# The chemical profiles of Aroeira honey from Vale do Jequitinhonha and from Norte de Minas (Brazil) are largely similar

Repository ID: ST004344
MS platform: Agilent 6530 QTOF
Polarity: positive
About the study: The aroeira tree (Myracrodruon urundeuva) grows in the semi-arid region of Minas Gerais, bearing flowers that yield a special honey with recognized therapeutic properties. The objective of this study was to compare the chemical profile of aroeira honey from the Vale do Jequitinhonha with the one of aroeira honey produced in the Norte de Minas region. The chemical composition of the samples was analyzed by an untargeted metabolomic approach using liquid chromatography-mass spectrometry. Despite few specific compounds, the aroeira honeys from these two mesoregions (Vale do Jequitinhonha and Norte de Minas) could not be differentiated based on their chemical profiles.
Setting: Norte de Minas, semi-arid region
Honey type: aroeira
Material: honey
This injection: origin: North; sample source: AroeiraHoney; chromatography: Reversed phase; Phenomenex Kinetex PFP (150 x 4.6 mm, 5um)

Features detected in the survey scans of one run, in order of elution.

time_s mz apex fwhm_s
191 109.944 1.6e3 5
191 104.008 1.3e3 5
191 287.126 1.2e3 5
191 236.147 1.2e3 8
191 167.033 1.2e3 34
191 219.052 1.1e3 5
191 203.088 1.0e3 4
192 218.138 1.5e3 3
192 419.115 1.2e3 8
192 303.121 2.7e3 9
192 361.195 1.3e3 6
192 361.167 1.2e3 12
193 152.071 3.0e3 7
193 301.093 9.7e2 12
194 232.131 3.4e3 25
194 279.160 1.5e3 9
194 182.996 1.3e3 21
194 414.270 1.9e3 30
194 162.075 1.8e3 4
194 394.169 1.3e3 5
194 479.044 9.5e2 8
195 289.093 1.3e3 5
195 254.997 1.3e3 5
195 450.158 1.1e3 14
195 185.041 2.2e3 5
195 246.132 1.7e3 11
195 234.989 1.0e3 7
196 180.976 1.4e3 15
196 156.958 9.7e2 7
196 298.112 1.3e3 8
196 305.080 9.8e2 5
197 282.107 1.8e3 8
197 129.054 1.3e3 5
197 367.114 1.2e3 4
197 179.070 1.1e3 12
197 102.999 1.0e3 7
197 142.906 9.7e2 15
197 166.960 1.4e3 16
197 278.121 1.3e3 8
197 258.134 1.0e3 6
198 141.004 1.1e3 4
198 168.954 9.6e2 5
199 245.120 1.5e3 3
199 254.997 1.2e3 8
199 207.031 1.1e3 5
199 241.071 1.6e3 7
199 201.005 1.2e3 5
200 142.086 1.7e3 5
200 292.138 1.4e3 5
200 230.102 1.4e3 3
200 188.091 9.5e2 5
200 217.067 1.5e3 4
200 184.095 1.4e3 4
200 114.067 1.2e3 3
200 102.945 9.4e2 8
201 122.966 1.7e3 8
201 297.241 1.1e3 40
202 422.164 3.4e3 4
202 288.145 2.6e3 4
202 310.142 1.9e3 3
202 289.090 1.4e3 7
202 426.147 1.2e3 6
202 273.106 1.1e3 10
202 377.100 1.0e3 4
202 348.099 3.8e3 3
202 288.142 3.3e3 4
202 452.176 3.1e3 4
202 404.155 2.8e3 4
202 490.152 2.7e3 5
202 506.186 2.7e3 4
202 261.094 2.5e3 6
202 270.097 2.4e3 4
202 210.074 2.1e3 6
202 374.180 1.8e3 3
202 468.172 1.8e3 3
202 126.948 1.7e3 19
202 488.175 1.7e3 3
202 286.090 1.6e3 6
202 374.144 1.5e3 4
202 416.158 1.5e3 15
202 444.151 1.4e3 4
202 356.152 1.2e3 6
202 448.142 1.2e3 3
202 426.155 1.2e3 5
202 301.088 1.1e3 7
202 406.168 1.0e3 6
202 492.203 9.7e2 3
203 436.191 4.1e3 3
203 344.136 3.6e3 3
203 276.092 3.2e3 3
203 182.082 3.1e3 4
203 318.154 3.1e3 2
203 540.227 3.1e3 3
203 522.221 3.0e3 4
203 436.146 2.8e3 4
203 311.075 2.7e3 3
203 472.143 2.4e3 3
203 164.070 2.4e3 3
203 317.086 2.1e3 3
203 414.143 2.1e3 6
203 507.116 2.1e3 3
203 504.206 1.9e3 3
203 464.169 1.8e3 3
203 465.123 1.8e3 2
203 208.060 1.8e3 2
203 430.172 1.8e3 3
203 123.044 1.8e3 4
203 432.153 1.8e3 5
203 319.153 1.7e3 4
203 346.023 1.7e3 3
203 168.066 1.6e3 3
203 671.199 1.6e3 3
203 486.186 1.6e3 4
203 270.133 1.6e3 3
203 523.160 1.6e3 4
203 434.164 1.6e3 4
203 332.136 1.6e3 4
203 333.116 1.6e3 4
203 440.171 1.5e3 3
203 382.148 1.5e3 39
203 258.130 1.5e3 4
203 398.202 1.5e3 5
203 362.145 1.4e3 5
203 196.098 1.4e3 3
203 331.156 1.4e3 3
203 348.163 1.4e3 4
203 451.145 1.3e3 4
203 315.155 1.3e3 19
203 271.084 1.2e3 4
203 306.152 1.2e3 3
203 554.242 1.2e3 3
203 450.159 1.2e3 5
203 198.076 1.1e3 2
203 334.146 1.1e3 4
203 223.062 1.0e3 6
203 386.146 1.0e3 5
203 286.127 9.4e2 2
203 421.130 3.6e3 3
203 210.078 3.4e3 4
203 392.191 3.3e3 3
203 154.050 3.2e3 2
203 240.019 2.9e3 2
203 336.066 2.8e3 3
203 474.162 2.4e3 4
203 525.140 2.3e3 3
203 522.216 2.2e3 4
203 167.997 2.0e3 2
203 358.148 1.9e3 5
203 303.109 1.8e3 3
203 126.054 1.7e3 3
203 376.160 1.6e3 7
203 140.107 1.5e3 3
203 305.086 1.5e3 6
203 300.039 1.5e3 3
203 380.145 1.3e3 5
203 393.139 1.3e3 3
203 541.173 1.2e3 3
203 180.066 1.2e3 2
203 290.161 1.2e3 3
203 219.016 1.1e3 7
203 560.209 1.1e3 5
203 228.087 1.0e3 3
203 214.107 1.0e3 7
203 324.138 1.0e3 4
203 237.087 9.5e2 2
204 231.085 1.6e3 5
204 158.153 1.6e3 4
204 175.917 1.0e3 4
205 149.056 1.6e3 6
205 196.952 1.1e3 5
205 110.068 1.4e3 3
205 136.063 1.4e3 6
206 152.981 1.4e3 9
206 212.926 9.6e2 5
206 100.932 2.0e3 112
206 180.973 9.7e2 5
207 138.964 2.3e3 14
207 254.995 1.5e3 10
207 219.047 1.2e3 4
207 114.948 1.5e3 23
207 249.042 1.1e3 3
208 116.071 3.4e3 6
208 134.060 1.1e3 5
208 126.967 1.1e3 11
208 174.991 1.3e3 31
208 125.928 1.0e3 13
209 216.977 9.4e2 6
209 204.056 1.6e3 16
209 234.147 1.4e3 22
209 110.072 1.4e3 5
209 441.801 1.1e3 7
210 122.053 9.7e2 12
211 124.040 1.4e3 7
211 207.033 9.3e2 15
212 126.947 1.4e3 11
212 294.099 1.4e3 13
212 329.174 1.2e3 5
212 527.162 1.2e3 6
212 391.285 2.2e3 66
212 219.047 1.4e3 36
